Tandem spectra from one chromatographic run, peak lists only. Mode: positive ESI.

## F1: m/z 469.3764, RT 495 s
s (30-100%) | 107.0860 146.0631 154.1384 157.1054 161.1323 172.1425 186.1357 190.0883 204.9840 211.1563 217.2059 218.2015 229.1546 285.1375 287.1681 287.2047 338.1726 356.3294 427.2952 466.2412 467.5012 469.3818

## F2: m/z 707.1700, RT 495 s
s (30-100%) | 707.1634
m (5-30%) | 167.0958 185.1513 221.1839 224.0524 225.0366 242.8510 282.0539 287.0035 293.1343 301.0643 330.0961 337.1558 358.0641 441.3308 551.3311 554.5113 682.4363 689.4316 690.7962 704.4639 705.4996

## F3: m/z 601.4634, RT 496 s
s (30-100%) | 328.1635 601.4612
m (5-30%) | 98.9842 107.0818 111.1189 123.1187 165.8913 199.9967 215.0145 219.1285 226.9455 258.9330 329.1650 375.7706 391.2159 429.2681 505.2905 527.6843 586.4966 598.8763 599.3267 599.8654

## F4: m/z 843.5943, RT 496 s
s (30-100%) | 355.0681 755.4988 756.5034 757.5150 813.5809 843.5926
m (5-30%) | 156.0246 179.1213 255.9408 284.9190 358.3836 373.2017 385.2238 494.0757 503.7223 685.4357 727.5060 728.4982 730.4482 750.1519 785.5762 814.5850

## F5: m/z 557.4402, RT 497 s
s (30-100%) | 557.4326
m (5-30%) | 102.0371 102.0914 108.0831 144.1620 171.1100 216.9333 224.9412 237.1317 267.1415 346.6765 354.2100 391.7359 394.0951 403.2788 403.9426 450.1382 453.4252 470.5099 497.3640 509.5598 519.3557

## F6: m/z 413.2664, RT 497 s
s (30-100%) | 67.0475 91.0567 152.8513 174.1329 177.1660 186.0923 200.1122 215.8062 226.1548 230.1682 287.2791 304.8347 327.1162 332.2912 340.2915 355.1095 363.3100 376.2764 394.2610 398.3423 399.3420 410.3546

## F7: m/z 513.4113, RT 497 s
s (30-100%) | 513.4110
m (5-30%) | 99.9808 121.1590 125.0431 148.1174 158.9687 163.1522 180.1324 190.1762 195.1209 274.2504 282.1930 284.1470 285.9448 309.1763 396.9132 465.4209 476.3127 496.4722 509.3846 510.5936 511.4047

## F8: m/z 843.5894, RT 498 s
s (30-100%) | 755.4975 756.5015
m (5-30%) | 129.8581 129.9897 165.0568 175.1376 179.1587 218.0869 282.1109 420.2321 467.1786 483.4455 616.9741 699.4074 703.4609 727.5129 757.4969 758.5145 775.5258 786.6282 797.5510 813.5693

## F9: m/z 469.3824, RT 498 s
s (30-100%) | 469.3850
m (5-30%) | 53.9761 93.8603 113.0384 118.9172 122.0917 129.9873 132.9838 137.1389 144.0806 163.1089 163.1444 199.1531 240.1785 257.2224 270.8528 334.1876 390.7593 467.3291 467.3780 467.7894 467.8195

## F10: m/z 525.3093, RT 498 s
s (30-100%) | 485.2911 523.3831 525.3108
m (5-30%) | 143.0933 159.0999 165.1749 177.1582 184.8918 190.1596 217.1853 296.7162 307.1113 369.2596 441.2233 468.1898 480.3780 481.4124 483.3573 522.3840 523.2997 523.4527 523.7870

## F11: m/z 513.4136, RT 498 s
s (30-100%) | 513.4102
m (5-30%) | 108.0851 113.0489 116.0524 119.0822 121.0975 123.1187 174.1065 188.1013 203.1898 241.0275 254.1608 256.1701 287.1749 311.2865 369.1066 375.2962 425.2980 447.9153 465.4549 510.5096 511.4052

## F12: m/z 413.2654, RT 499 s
s (30-100%) | 95.0848 107.9672 109.0993 144.0854 171.0058 172.1059 181.1273 191.0691 216.1015 231.1686 233.0911 244.1740 295.0080 299.8787 300.0063 357.3481 378.4103 398.3399 399.3512 410.3494 410.3896 411.4451

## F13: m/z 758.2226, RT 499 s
s (30-100%) | 147.0661 149.0451 221.0874 225.0455 281.0496 282.0523 299.0603 300.0576 355.0660 359.0365 415.0446
m (5-30%) | 167.0552 207.0322 265.9601 283.0367 285.0144 301.0551 326.9608 341.0187 342.0163 344.9681 344.9930

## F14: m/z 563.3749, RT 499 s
s (30-100%) | 563.3754
m (5-30%) | 114.1265 175.1059 206.8775 281.2923 311.3251 314.2008 360.1868 375.2769 393.0603 401.1949 459.1984 482.7365 521.3306 522.3350 522.3805 523.3948 525.3149 560.8799 561.0496 561.3301 561.3922

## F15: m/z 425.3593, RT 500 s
s (30-100%) | 425.3586
m (5-30%) | 63.8849 107.9630 121.1019 135.1175 149.1290 157.1003 167.1137 189.1536 193.1601 203.1302 204.9725 214.1543 260.1224 281.1353 303.1202 339.1979 352.3018 413.1908 422.6954 423.2562 423.3668

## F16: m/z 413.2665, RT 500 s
s (30-100%) | 95.1022 109.1013 137.1331 139.0580 159.1048 185.1295 186.0902 198.1235 212.1493 230.1589 230.8962 236.1670 237.1468 244.1708 249.3072 259.8528 289.6992 341.0993 399.3869 410.2951 410.3533 410.3823

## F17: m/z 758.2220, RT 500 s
s (30-100%) | 147.0641 149.0437 207.0296 221.0851 225.0423 239.0970 281.0510 283.0430 299.0604 300.0654 355.0708 359.0258 415.0403 416.0306 430.0849 756.5100
m (5-30%) | 147.9840 258.3151 341.0189 345.9760 356.0580 755.6663

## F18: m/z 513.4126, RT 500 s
s (30-100%) | 112.0101 118.0766 123.0789 123.0944 164.9185 174.0959 181.1085 193.1656 275.2002 295.2335 318.8214 329.1961 347.1432 349.9522 367.2847 370.4153 412.0749 471.3689 497.2835 510.4066 510.8269 511.3961

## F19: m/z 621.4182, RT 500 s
s (30-100%) | 619.4193 621.4172
m (5-30%) | 123.0877 229.1628 235.2320 254.0624 261.9134 272.2334 280.3416 288.2072 297.9070 311.1775 337.1921 340.3579 380.2359 385.2236 388.0962 411.1220 569.3771 578.4362 596.4237 619.5188

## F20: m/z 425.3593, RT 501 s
s (30-100%) | 425.3603
m (5-30%) | 96.9218 110.1016 132.0902 135.1709 142.1212 163.1569 171.0970 180.1350 189.1620 201.0480 207.0609 212.1466 218.1309 221.1306 221.1750 221.1957 277.9941 407.2975 409.3526 422.4626 423.3255

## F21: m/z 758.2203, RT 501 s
s (30-100%) | 147.0654 149.0460 167.0562 221.0842 225.0439 281.0510 282.0514 285.0102 299.0598 326.9622 327.9639 341.0162 344.9786 355.0691 359.0289 360.0333 363.1633 415.0352 416.0378 429.0923 503.1016 756.5121

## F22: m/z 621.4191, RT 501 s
s (30-100%) | 621.4148
m (5-30%) | 158.9644 164.1120 229.0914 261.9587 271.1576 275.1187 339.3301 340.3722 341.3643 385.1927 395.2495 400.2787 410.4003 428.3532 442.3014 455.1770 508.8635 618.3889 619.4095 619.4515 619.7454

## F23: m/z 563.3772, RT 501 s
s (30-100%) | 563.3788
m (5-30%) | 109.0806 158.9619 163.0607 173.1153 282.2786 293.1343 295.2030 324.8594 327.0585 328.3051 329.9479 343.1612 381.3236 393.2736 433.3354 450.2985 499.4255 521.3135 525.4329 560.4418 561.4034

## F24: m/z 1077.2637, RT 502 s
s (30-100%) | 355.0720 356.0673 1077.2664
m (5-30%) | 111.1147 147.0691 223.0706 235.1590 256.7152 265.9635 266.9951 270.0150 281.0545 283.0429 285.0053 287.0058 340.0271 341.0286 357.0712 371.1035 374.1077 416.0279 416.3446

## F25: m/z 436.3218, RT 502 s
s (30-100%) | 436.3222
m (5-30%) | 380.2587 406.2760 407.2776 420.2899 421.2985
w (0-5%) | 266.8587 324.1922 326.0661 326.2027 337.1961 349.1342 351.2210 352.2162 355.8452 364.2304 365.2315 378.2499 379.2490 381.2612 382.2695 422.2990

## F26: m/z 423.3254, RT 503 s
s (30-100%) | 423.3244
m (5-30%) | 184.9863 363.2609 365.2530 377.2553 391.2676 393.2794 407.2911 408.2959
w (0-5%) | 134.9955 143.0911 167.9899 183.1044 188.1315 202.1361 206.1971 309.1205 351.2336 379.2746 392.2461 407.7197 421.7555

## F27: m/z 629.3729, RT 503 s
s (30-100%) | 629.3696
m (5-30%) | 92.0260 122.0978 137.0052 177.1717 209.0448 282.0475 300.8242 359.8813 374.3141 385.1461 461.9112 517.4391 555.4355 558.3334 578.3366 592.3730 598.1125 626.3837 626.4529 627.3350 627.7039

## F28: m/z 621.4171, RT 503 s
s (30-100%) | 619.3977 621.4153
m (5-30%) | 80.8712 172.0904 183.1124 245.2204 265.9589 275.1192 299.1454 315.2392 321.2003 340.3431 357.1642 428.8522 439.1824 461.2869 467.2908 509.8072 512.2232 618.6614 619.4427 619.5200

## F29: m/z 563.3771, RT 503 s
s (30-100%) | 563.3743
m (5-30%) | 147.0922 158.9671 183.2148 186.0517 203.0738 210.1512 226.9608 229.2001 281.2893 291.1242 292.1098 293.0733 294.9229 357.1567 402.8555 435.3226 461.2741 464.3140 521.3707 560.4783 561.4034

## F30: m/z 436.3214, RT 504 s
s (30-100%) | 436.3207
m (5-30%) | 380.2586 406.2751 420.2871 421.2957
w (0-5%) | 324.1968 325.2073 337.2090 350.2146 351.2196 352.2288 362.2463 364.2294 365.2341 366.2251 378.2505 381.2621 382.2666 383.2081 404.2976 407.2764 422.3031

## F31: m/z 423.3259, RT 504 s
s (30-100%) | 423.3241
m (5-30%) | 161.1072 393.2768 407.2932 408.2987
w (0-5%) | 147.1173 210.1454 213.1074 221.0532 287.3028 293.9768 339.2263 349.2178 352.1418 365.2459 366.2388 367.2319 375.2311 377.2493 391.2630 393.2413 409.3016

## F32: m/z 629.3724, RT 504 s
s (30-100%) | 629.3700
m (5-30%) | 90.9808 107.9673 121.0999 199.0607 203.1787 343.0656 345.2958 355.2710 357.8717 397.3021 440.1905 499.3325 577.3367 604.3933 610.3677 620.9108 625.3923 626.5518 626.8882 627.3168 627.4120

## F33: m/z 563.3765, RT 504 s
s (30-100%) | 561.4048 563.3740
m (5-30%) | 99.0813 125.0922 129.9883 158.0574 190.0857 225.1951 227.1809 274.0594 282.2737 291.1275 309.3340 315.2533 357.6684 365.2095 393.2502 432.2799 512.3268 524.4027 560.4783 561.1304

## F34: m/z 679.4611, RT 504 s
s (30-100%) | 495.2698 607.3915 677.4517 679.4560
m (5-30%) | 101.0604 111.0770 122.0917 147.1187 182.1791 226.9398 240.2251 247.2097 263.1360 265.8323 273.1672 338.3669 452.2480 551.2734 640.4786 647.3370 664.4684 676.3777

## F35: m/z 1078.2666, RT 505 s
s (30-100%) | 265.1221 285.0067 301.0520 355.0634 429.0772 1078.2767
m (5-30%) | 151.0384 221.0835 225.0607 241.0914 297.1076 299.0559 346.0210 348.3128 356.0699 356.0944 358.0633 371.0932 523.4051 630.3607 938.5620 1075.7091

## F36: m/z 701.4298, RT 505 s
s (30-100%) | 645.3625
m (5-30%) | 85.1064 123.0857 158.9622 204.7591 207.0324 213.1451 221.9069 223.0855 228.1534 299.1488 301.1522 350.3662 361.2229 415.9958 425.1138 551.3295 569.4492 646.3674 699.4549 699.4821 701.4282

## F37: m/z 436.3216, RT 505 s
s (30-100%) | 436.3199
m (5-30%) | 65.0371 132.0742 206.0740 324.1925 364.2362 380.2543 393.2736 404.2025 407.2728 420.2870 421.2850
w (0-5%) | 129.0451 169.0905 213.1915 228.1435 307.8583 336.2393 365.2383 380.4458 391.0467 416.3487

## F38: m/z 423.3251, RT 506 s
s (30-100%) | 119.0997 141.0744 150.0225 159.0272 172.0746 294.1883 351.2093 359.1490 365.2433 366.2473 391.2632 407.2996
m (5-30%) | 138.0882 149.1316 163.1573 275.2169 303.2383 338.2300 392.2441 393.2639 421.2201 421.3302

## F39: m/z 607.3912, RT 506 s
s (30-100%) | 327.0721 383.1392 439.2000 495.2627
m (5-30%) | 122.0940 266.9971 281.0488 282.0473 304.0915 326.3103 352.8926 356.3482 384.1418 419.3675 440.2249 497.2662 551.3361 552.7225 571.4453 605.0732 605.3726 605.4260

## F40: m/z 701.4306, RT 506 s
s (30-100%) | 226.9507 645.3600 646.3792 701.4242
m (5-30%) | 129.9841 141.1595 207.0302 211.0349 251.1082 253.1276 300.0616 413.2599 437.6508 462.9466 472.3421 502.8964 577.8289 601.3401 647.3666 662.4379 676.8017 699.4678

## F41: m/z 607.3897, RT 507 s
s (30-100%) | 327.0757 383.1412 439.1983 495.2612 496.2731 605.4231
m (5-30%) | 134.9922 147.1185 219.2109 251.0496 287.1135 328.0730 384.1421 391.1999 440.2185 497.2591 552.3291 591.8005 604.2798 604.4071 604.9014 605.3813

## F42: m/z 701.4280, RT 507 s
s (30-100%) | 94.0691 158.9619 187.1427 198.9846 329.2421 479.1659 490.8115 645.3636 646.3647 656.4014 698.1071 699.4456 701.4300
m (5-30%) | 107.9713 148.8351 223.0524 227.2003 245.2636 247.1999 283.0305 365.3230 691.6382

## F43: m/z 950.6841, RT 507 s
s (30-100%) | 344.2964 345.2974
m (5-30%) | 107.9692 115.1045 159.1400 173.1701 191.0911 283.1177 286.3013 313.1854 321.9992 335.8960 346.3016 378.2669 445.3031 511.3901 541.1253 653.3811 671.7725 760.4510 856.3662 946.6937

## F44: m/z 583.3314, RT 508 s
s (30-100%) | 583.3309
m (5-30%) | 151.1508 171.0579 184.8941 210.1049 213.1188 270.1720 275.1278 327.2349 353.1917 354.8282 383.2927 441.3203 447.3259 456.3200 469.2500 498.1631 511.4438 539.4147 581.3465 581.3864 581.4706

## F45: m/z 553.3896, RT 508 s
s (30-100%) | 550.6263 551.3538 553.3893
m (5-30%) | 121.1074 127.1215 133.0986 141.9552 169.1267 251.1208 285.0233 320.6723 365.7228 467.2947 483.3447 514.4188 530.8209 549.7412 550.3154 550.4124 551.4308 551.6312 551.6973

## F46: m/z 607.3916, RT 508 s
s (30-100%) | 123.0945 148.0616 155.0888 285.0143 307.1184 327.0802 329.0917 355.0832 383.1351 384.1461 439.1976 440.2101 440.2444 466.3529 495.2609 496.2638 497.2842 604.4142 605.4199
m (5-30%) | 299.0669 356.8518 506.2941

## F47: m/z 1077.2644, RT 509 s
s (30-100%) | 281.0503 299.0637 342.0192 355.0701 356.0673 357.0595 431.0839 446.1313 1077.2690
m (5-30%) | 115.8446 147.0631 224.0576 225.0437 287.0115 324.9814 331.3594 358.0597 360.9466 371.1056 372.0991 418.3084 583.3631

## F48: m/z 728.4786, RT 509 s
s (30-100%) | 685.4371 686.4395
m (5-30%) | 122.0586 122.0970 124.0926 177.1106 228.1044 252.8732 279.1169 291.1884 376.2454 408.2701 439.2144 495.2975 551.3139 618.4084 677.3558 687.4333 719.2100 724.3770 726.4543 726.6591

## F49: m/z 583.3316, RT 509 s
s (30-100%) | 583.3312
m (5-30%) | 117.9557 135.0092 198.1239 235.1470 240.1326 251.0549 253.9518 257.1557 286.2783 296.3157 313.0627 337.3170 451.2331 497.2827 526.9766 539.2923 539.3355 563.4110 581.2742 581.3606 581.4894

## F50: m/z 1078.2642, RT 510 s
s (30-100%) | 88.0845 208.0389 223.0800 224.0723 226.9548 265.9719 299.0654 303.0729 342.0181 355.0743 356.0765 357.0624 360.0450 373.1137 402.8676 408.9465 417.0343 431.0876 433.0956 445.1318 580.3488 1078.2618

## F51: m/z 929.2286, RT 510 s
s (30-100%) | 357.0643 929.2191
m (5-30%) | 146.9088 217.9137 262.9618 263.1361 267.0214 268.1120 281.1792 282.0608 287.0061 299.0523 341.1073 349.1938 355.0737 359.0350 373.1060 388.8423 686.4778 871.2607 916.6736 925.6334

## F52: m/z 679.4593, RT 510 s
s (30-100%) | 677.4569 679.4601
m (5-30%) | 122.1007 125.0744 171.0945 297.1797 331.2040 369.6579 383.1394 439.1960 439.3559 466.8737 495.2585 497.2563 551.3264 552.3426 607.3857 607.3931 608.3976 641.4614 676.5073 677.5439

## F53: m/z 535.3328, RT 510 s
s (30-100%) | 251.0489 363.1724 441.2163 497.2769
m (5-30%) | 100.0605 105.0037 121.0846 142.1190 158.9796 167.0574 172.1061 178.0975 267.2751 282.2831 299.0610 307.0981 325.2114 364.1705 419.2405 421.6943 533.3359 533.3720

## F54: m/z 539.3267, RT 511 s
s (30-100%) | 441.2159 497.2792 498.2810
m (5-30%) | 199.1953 385.1630 497.3596 539.3259
w (0-5%) | 64.9680 136.1235 173.0497 187.1526 205.2034 258.1841 266.1598 308.8123 309.8379 334.8610 355.0830 425.8358 442.2118 443.3148 504.3165

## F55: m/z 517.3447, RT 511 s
s (30-100%) | 251.0468 363.1709 515.3959 515.4314
m (5-30%) | 104.9037 123.0414 147.1210 159.1175 161.1297 205.1892 212.1581 252.0498 301.1449 307.1089 308.1106 315.0834 428.2213 473.2853 478.3307 514.3554 514.4092 515.3572

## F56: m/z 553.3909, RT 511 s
s (30-100%) | 121.1041 122.0993 123.1143 135.0066 181.1380 203.0707 226.9455 244.8431 252.0267 263.2100 425.3883 441.3265 484.2857 512.4096 550.6230 551.3587 551.4147 551.5391 551.6203 551.8055 553.3940
m (5-30%) | 112.0439

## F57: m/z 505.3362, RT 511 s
s (30-100%) | 505.3350
m (5-30%) | 97.1021 107.9680 130.1621 148.1270 158.9644 159.1171 163.1470 165.0720 169.0982 172.1189 184.8886 228.1494 269.2044 269.2371 284.9425 383.7720 388.9045 463.3159 467.3263 495.3328 502.3652

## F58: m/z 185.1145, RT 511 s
s (30-100%) | 98.9644 103.0568 109.0577 112.1113 115.9710 126.9666 130.9487 131.0755 136.9678 141.9860 142.0547 142.0714 155.0590 166.0605 167.0520 167.0700 168.0824 168.8265 170.0743 171.0911 173.0916 183.1526

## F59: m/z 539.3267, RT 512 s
s (30-100%) | 441.2181 497.2782 498.2834
m (5-30%) | 133.0939 138.0600 148.0809 207.8979 222.9960 225.0724 235.0459 347.2100 375.2961 379.1810 418.2878 425.2035 429.3133 442.2128 487.4750 499.2877 499.8478 516.8544 539.3227

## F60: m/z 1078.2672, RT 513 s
s (30-100%) | 357.0691 1078.2595
m (5-30%) | 135.0089 147.0654 202.9884 211.0260 226.0438 233.0697 270.9828 282.0638 286.0118 300.0737 344.9736 355.0644 356.0736 361.0130 362.0338 429.0906 430.1054 431.0905 432.0931 700.1069

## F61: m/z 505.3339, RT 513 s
s (30-100%) | 136.1235 177.1661 238.1440 259.1219 328.9507 335.1341 465.3021 503.3342 503.4372 505.3310
m (5-30%) | 138.9595 151.0920 184.8897 198.7853 229.1395 237.0702 280.1051 312.0945 323.2612 421.2170 453.4713 463.3078

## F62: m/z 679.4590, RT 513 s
s (30-100%) | 122.0930 679.4598
m (5-30%) | 226.9544 269.1292 320.8753 372.3880 399.1326 414.2798 438.3170 439.2043 455.2048 511.2725 512.2666 540.3364 567.3189 591.3504 607.3945 623.3923 641.4301 676.4854 677.2570 677.4625

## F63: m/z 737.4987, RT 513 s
s (30-100%) | 477.3466 701.4420 711.4857 737.4947
m (5-30%) | 94.0705 117.0645 145.0881 158.9743 184.8940 226.9531 283.2617 303.1722 316.1263 427.3320 455.2617 469.3230 469.4006 498.2783 511.2708 590.1459 592.3721 735.9562

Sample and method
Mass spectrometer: maXis
Run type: standard
Extract: methanol
Dose: 10 µM
Study: NIH Pharmacologically Active Library
Accession: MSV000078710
